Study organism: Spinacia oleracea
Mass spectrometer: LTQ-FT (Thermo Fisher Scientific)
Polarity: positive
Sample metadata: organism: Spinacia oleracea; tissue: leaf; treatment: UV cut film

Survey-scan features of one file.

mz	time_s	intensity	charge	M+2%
810.416	88	3.5e5	2	-
810.416	128	2.6e5	2	-
810.416	340	7.0e5	2	-
609.282	340	5.1e5	1	6
1101.702	340	7.2e4	1	23
405.207	340	2.9e4	-	-
811.426	369	7.6e4	-	-
235.181	369	2.9e4	1	-
325.113	381	7.0e5	1	2
417.161	383	4.4e5	1	-
455.117	383	1.4e5	1	6
434.187	383	3.0e4	-	-
593.216	385	2.1e5	-	-
766.477	389	1.1e5	1	-
691.039	389	9.5e4	-	-
1000.637	389	7.1e4	-	-
552.851	389	5.4e4	-	-
368.561	389	4.7e4	-	-
691.061	389	4.3e4	-	-
552.824	389	3.6e4	-	-
691.023	389	3.6e4	-	-
825.016	389	2.9e4	-	-
789.782	389	2.8e4	-	-
352.244	390	2.3e6	1	-
469.324	390	2.3e6	1	-
586.403	390	1.6e6	1	-
235.165	390	1.0e6	1	-
703.482	390	7.4e5	1	-
820.561	390	3.2e5	1	-
691.050	390	1.6e5	-	-
614.270	390	1.5e5	-	-
552.842	390	1.2e5	-	-
789.767	390	1.2e5	-	-
937.639	390	1.2e5	-	-
883.558	390	1.1e5	1	-
502.587	390	9.8e4	-	-
460.702	390	9.2e4	-	-
1105.651	390	8.1e4	-	-
176.122	390	7.8e4	-	-
234.662	390	6.5e4	2	-
368.565	390	6.2e4	-	-
1117.718	390	4.5e4	-	-
325.204	390	3.7e4	-	-
118.086	390	3.5e4	-	-
614.261	392	9.7e4	-	-
425.269	392	7.0e4	-	-
394.893	392	6.7e4	-	-
394.887	392	6.6e4	-	-
460.707	392	6.3e4	-	-
507.280	392	6.0e4	-	-
236.168	392	6.0e4	-	-
502.579	392	5.8e4	-	-
624.359	392	4.9e4	-	-
390.200	392	3.0e4	-	-
425.255	392	2.8e4	-	-
552.835	394	7.3e4	-	-
789.752	394	7.0e4	-	-
460.696	394	4.7e4	-	-
921.369	394	4.6e4	-	-
394.876	394	3.1e4	-	-
614.246	394	3.0e4	-	-
394.868	396	4.5e4	-	-
789.725	396	4.0e4	-	-
614.254	397	4.3e4	-	-
552.829	397	3.8e4	-	-
394.881	397	3.0e4	-	-
427.095	399	7.8e4	-	-
810.917	399	4.3e4	2	-
293.063	401	6.0e4	-	-
255.108	403	5.1e4	-	-
509.208	403	4.0e4	-	-
370.171	404	1.6e5	-	-
1065.315	404	4.8e4	1	-
233.150	404	3.4e4	-	-
458.187	406	7.6e5	1	2
800.304	406	2.1e5	1	9
1142.422	406	1.1e5	1	-
620.241	408	2.7e4	-	-
649.220	410	9.7e4	1	-
487.166	410	4.9e4	1	-
325.113	412	3.8e5	-	-
505.177	412	4.5e4	1	-
1198.417	412	2.8e4	2	-
1027.358	413	7.5e4	1	13
1369.476	413	4.3e4	1	-
685.241	415	1.6e5	1	6
523.188	415	2.7e4	1	-
343.124	417	9.2e4	1	-
667.230	417	5.8e4	1	-
847.295	417	4.0e4	1	-
1189.411	417	3.3e4	1	16
702.268	419	6.9e4	1	10
235.181	419	3.3e4	1	-
381.080	421	1.3e5	1	8
723.197	421	1.2e5	1	6
360.150	421	8.3e4	1	-
677.181	425	8.7e4	1	-
629.241	425	3.4e4	-	-
666.177	425	2.8e4	-	-
335.064	427	4.8e4	-	-
235.181	427	4.2e4	-	-
287.124	427	4.0e4	-	-
543.133	431	1.1e5	1	6
522.204	431	5.3e4	1	-
249.037	432	2.7e4	-	-
348.071	434	3.1e5	-	-
664.118	434	1.7e5	-	-
691.010	434	3.1e4	-	-
325.043	436	3.6e4	-	-
235.181	439	3.9e4	-	-
460.203	441	6.9e4	-	-
478.142	458	7.4e4	1	-
332.134	458	3.2e4	1	-
153.542	458	3.0e4	-	-
308.081	459	6.5e4	2	-
307.083	461	8.2e5	1	-
613.160	461	3.9e5	1	8
307.585	461	1.5e5	2	-
153.542	461	3.0e4	-	-
308.091	462	1.2e5	1	4
235.181	464	4.7e4	1	-
235.181	482	4.6e4	-	-
235.181	514	4.7e4	-	-
235.181	528	4.3e4	-	-
308.091	545	4.7e4	-	-
235.181	547	4.9e4	-	-
235.181	575	4.6e4	1	-
423.018	581	2.7e4	1	9
235.181	584	4.3e4	-	-
235.180	590	3.7e4	1	-
235.181	604	4.3e4	-	-
348.071	621	1.2e5	-	-
308.091	623	3.3e5	1	4
500.119	623	3.8e4	-	-
235.181	629	4.5e4	1	-
664.118	639	9.4e4	1	-
332.562	639	6.6e4	2	-
235.181	643	4.6e4	-	-
423.018	651	2.7e4	1	8
235.181	665	4.5e4	1	-
332.134	706	4.7e4	-	-
235.181	707	4.8e4	1	-
307.083	711	1.2e6	1	-
613.160	711	4.4e5	1	10
307.585	711	2.2e5	-	-
308.082	711	8.9e4	2	-
153.542	711	4.9e4	-	-
330.060	719	7.5e4	-	-
346.055	725	3.8e4	-	-
235.181	735	4.0e4	-	-
346.055	743	3.1e4	-	-
235.181	754	5.3e4	-	-
348.071	754	4.2e4	-	-
182.081	755	3.5e4	1	-
182.081	757	3.8e4	1	-
173.128	766	3.1e4	-	-
691.019	768	3.2e4	-	-
173.128	768	2.9e4	-	-
614.241	768	2.9e4	-	-
268.104	769	7.6e5	1	-
235.181	783	5.7e4	-	-
284.099	785	1.0e5	1	-
235.181	797	5.3e4	-	-
655.171	803	3.5e4	1	-
235.181	813	5.7e4	1	-
538.128	813	5.3e4	1	-
430.192	823	3.8e4	-	-
235.181	829	6.2e4	-	-
540.613	831	2.7e4	-	-
550.236	857	5.0e4	1	-
374.109	861	3.3e4	-	-
235.181	863	6.2e4	1	-
235.181	871	6.9e4	1	-
402.197	879	2.9e4	-	-
235.181	881	6.5e4	1	-
418.171	887	4.1e4	-	-
235.181	892	6.9e4	-	-
359.155	898	1.2e5	2	-
207.113	898	5.0e4	1	-
166.086	899	6.9e4	1	-
207.113	899	6.0e4	1	-
323.637	899	5.0e4	2	-
166.086	899	4.6e4	-	-
373.171	899	3.6e4	2	-
460.194	901	4.5e4	-	-
651.453	912	2.8e4	-	-
235.181	914	7.5e4	-	-
384.115	916	2.8e4	-	-
235.181	964	6.2e4	-	-
235.181	976	7.8e4	-	-
645.251	994	3.9e4	-	-
235.181	1019	8.1e4	-	-
517.229	1019	5.3e4	-	-
385.186	1031	3.8e4	1	-
965.280	1035	1.3e5	1	-
235.181	1037	8.9e4	1	-
547.455	1037	3.4e4	3	-
656.945	1037	2.9e4	-	-
307.806	1039	3.6e5	3	-
298.463	1039	3.0e5	3	-
447.190	1039	8.1e4	2	-
461.206	1039	7.6e4	-	-
656.745	1039	2.8e4	-	-
235.181	1043	9.0e4	-	-
1062.472	1043	3.1e4	2	-
708.649	1043	3.0e4	3	-
633.517	1049	2.2e5	1	-
633.717	1049	1.9e5	-	-
205.097	1049	1.6e5	1	-
633.316	1049	1.6e5	1	-
633.918	1049	1.3e5	-	-
634.118	1049	6.8e4	-	-
246.124	1049	2.6e4	-	-
791.644	1050	3.0e4	2	-
1118.726	1065	3.0e4	-	-
833.237	1085	6.2e4	1	10
1303.380	1085	3.6e4	1	-
268.082	1091	2.8e4	1	-
811.920	1096	2.6e4	-	-
331.485	1103	5.9e5	3	-
340.829	1103	5.7e5	3	-
496.725	1103	1.3e5	2	-
510.740	1103	9.6e4	2	-
345.161	1103	3.6e4	3	-
691.024	1103	3.1e4	-	-
614.244	1103	3.0e4	-	-
552.818	1103	2.7e4	-	-
408.180	1108	2.3e5	1	-
965.280	1108	7.4e4	1	-
607.204	1110	3.1e4	-	-
235.181	1111	9.8e4	-	-
614.269	1113	3.7e4	-	-
699.609	1113	3.4e4	-	-
789.768	1113	3.0e4	-	-
699.861	1113	2.9e4	-	-
552.850	1113	2.7e4	-	-
1048.389	1115	1.8e6	3	-
524.526	1115	1.4e5	-	-
524.359	1115	1.2e5	3	-
349.696	1115	6.4e4	-	-
349.585	1115	6.2e4	-	-
349.807	1115	4.6e4	-	-
524.191	1115	4.5e4	-	-
691.050	1115	4.1e4	-	-
1048.895	1115	4.0e4	-	-
524.373	1115	3.9e4	3	-
787.045	1115	3.9e4	-	-
1258.469	1115	3.7e4	-	-
524.540	1115	3.7e4	-	-
786.793	1115	3.7e4	2	-
524.860	1115	3.5e4	-	-
349.474	1115	3.2e4	-	-
552.841	1115	3.1e4	-	-
1157.425	1117	4.7e4	1	-
1157.759	1117	4.5e4	-	-
691.035	1117	4.3e4	-	-
614.256	1117	3.7e4	-	-
1158.091	1117	3.5e4	-	-
552.832	1117	3.3e4	-	-
789.746	1117	3.0e4	-	-
408.180	1123	1.9e5	1	-
235.181	1125	8.2e4	-	-
1029.380	1128	6.6e4	3	-
648.254	1132	6.5e4	1	-
631.228	1132	3.8e4	1	-
1118.726	1132	3.4e4	-	-
1043.056	1145	4.9e5	3	-
521.859	1145	4.2e4	-	-
521.692	1145	4.2e4	3	-
235.181	1147	1.0e5	1	-
1043.004	1147	3.0e4	3	-
965.281	1149	3.3e4	1	-
594.697	1149	2.7e4	-	-
565.250	1151	1.3e5	1	-
582.277	1151	3.3e4	1	-
1127.313	1152	8.6e4	1	19
563.235	1156	4.7e4	1	-
302.124	1166	2.6e4	-	-
609.219	1170	3.1e4	-	-
1001.374	1172	8.6e4	3	-
469.192	1173	9.7e4	1	-
659.835	1175	3.2e4	-	-
235.181	1177	1.2e5	1	-
1019.380	1177	9.4e4	3	-
380.033	1177	4.3e4	-	-
789.210	1181	1.8e6	1	8
982.368	1181	7.3e5	3	-
1245.438	1181	1.3e5	1	-
1246.105	1181	1.1e5	-	-
963.362	1181	9.0e4	3	-
394.604	1181	6.2e4	-	-
1473.050	1183	7.3e4	2	-
614.258	1183	3.9e4	-	-
691.038	1183	3.9e4	-	-
642.974	1183	3.6e4	-	-
988.706	1183	3.4e4	-	-
552.832	1183	3.1e4	-	-
394.884	1183	3.0e4	-	-
789.756	1183	2.8e4	-	-
425.259	1183	2.7e4	-	-
460.697	1183	2.7e4	-	-
981.370	1185	5.7e4	3	-
613.272	1185	4.6e4	1	-
585.289	1185	2.9e4	-	-
585.039	1185	2.8e4	-	-
1000.374	1187	1.1e6	3	-
500.519	1187	7.7e4	-	-
500.352	1187	7.6e4	3	-
691.071	1187	4.9e4	-	-
500.184	1187	4.6e4	2	-
614.285	1187	4.4e4	-	-
552.860	1187	4.0e4	-	-
789.785	1187	3.8e4	-	-
425.278	1187	2.6e4	-	-
1006.052	1188	3.5e4	3	-
691.052	1188	3.4e4	-	-
701.288	1190	3.5e4	1	-
235.181	1194	1.1e5	-	-
706.546	1196	5.4e4	-	-
777.101	1196	4.6e4	-	-
1141.328	1198	3.4e5	1	21
777.200	1198	5.9e4	-	-
706.729	1198	5.4e4	-	-
387.202	1198	4.8e4	-	-
706.638	1198	4.7e4	-	-
777.000	1198	4.4e4	-	-
706.455	1198	4.3e4	-	-
647.751	1198	3.3e4	-	-
647.668	1200	3.5e4	-	-
706.364	1200	3.1e4	-	-
647.584	1200	2.7e4	3	-
863.333	1200	2.7e4	-	-
540.614	1202	3.1e4	-	-
706.820	1202	3.1e4	-	-
1005.716	1204	4.6e4	3	-
563.234	1208	4.8e5	1	4
580.261	1208	6.2e4	1	-
1009.285	1209	3.1e4	-	-
649.248	1213	4.8e4	-	-
906.384	1215	8.1e4	2	-
649.430	1215	7.5e4	-	-
906.635	1215	7.2e4	2	-
793.413	1215	6.5e4	3	-
649.339	1215	6.3e4	-	-
793.859	1215	5.9e4	-	-
892.590	1215	5.2e4	2	-
595.478	1215	5.1e4	-	-
906.135	1215	3.8e4	-	-
649.613	1217	7.1e4	-	-
892.716	1217	5.7e4	-	-
595.395	1217	5.1e4	-	-
793.301	1217	3.9e4	3	-
714.774	1217	3.1e4	1	-
1020.242	1217	3.0e4	-	-
1019.958	1217	2.7e4	-	-
714.273	1219	1.2e5	-	-
714.373	1219	1.2e5	-	-
714.473	1219	1.0e5	-	-
793.525	1219	8.9e4	-	-
714.172	1219	7.0e4	2	-
503.250	1219	5.6e4	1	-
649.703	1219	5.5e4	-	-
714.072	1219	5.3e4	-	-
892.840	1219	5.2e4	-	-
892.463	1219	4.5e4	2	-
649.795	1219	4.4e4	1	-
1020.098	1219	3.6e4	-	-
892.339	1219	2.9e4	1	-
649.521	1221	1.1e5	-	-
714.574	1221	8.0e4	-	-
874.124	1225	5.2e4	2	-
697.294	1225	4.4e4	1	-
874.374	1225	4.1e4	2	-
773.216	1226	1.9e5	1	-
863.623	1226	5.9e4	-	-
863.373	1226	5.2e4	2	-
696.309	1226	3.7e4	-	-
864.124	1226	3.0e4	-	-
595.563	1226	2.7e4	-	-
235.181	1232	1.1e5	1	-
610.273	1232	5.1e4	1	-
589.193	1232	2.8e4	1	-
803.224	1234	9.3e6	1	7
267.748	1234	2.8e5	-	-
401.612	1234	2.3e5	2	-
401.620	1234	1.3e5	-	-
593.246	1234	9.1e4	1	-
431.192	1234	8.2e4	1	-
671.184	1234	8.2e4	1	-
1395.470	1234	6.0e4	-	-
268.083	1234	4.7e4	-	-
691.021	1234	2.8e4	-	-
614.238	1234	2.7e4	-	-
402.122	1234	2.6e4	-	-
235.181	1236	1.2e5	1	-
657.168	1238	7.8e4	-	-
607.204	1242	9.2e4	1	7
643.370	1248	7.6e4	1	-
1009.284	1250	3.1e5	1	15
569.322	1250	8.1e4	2	-
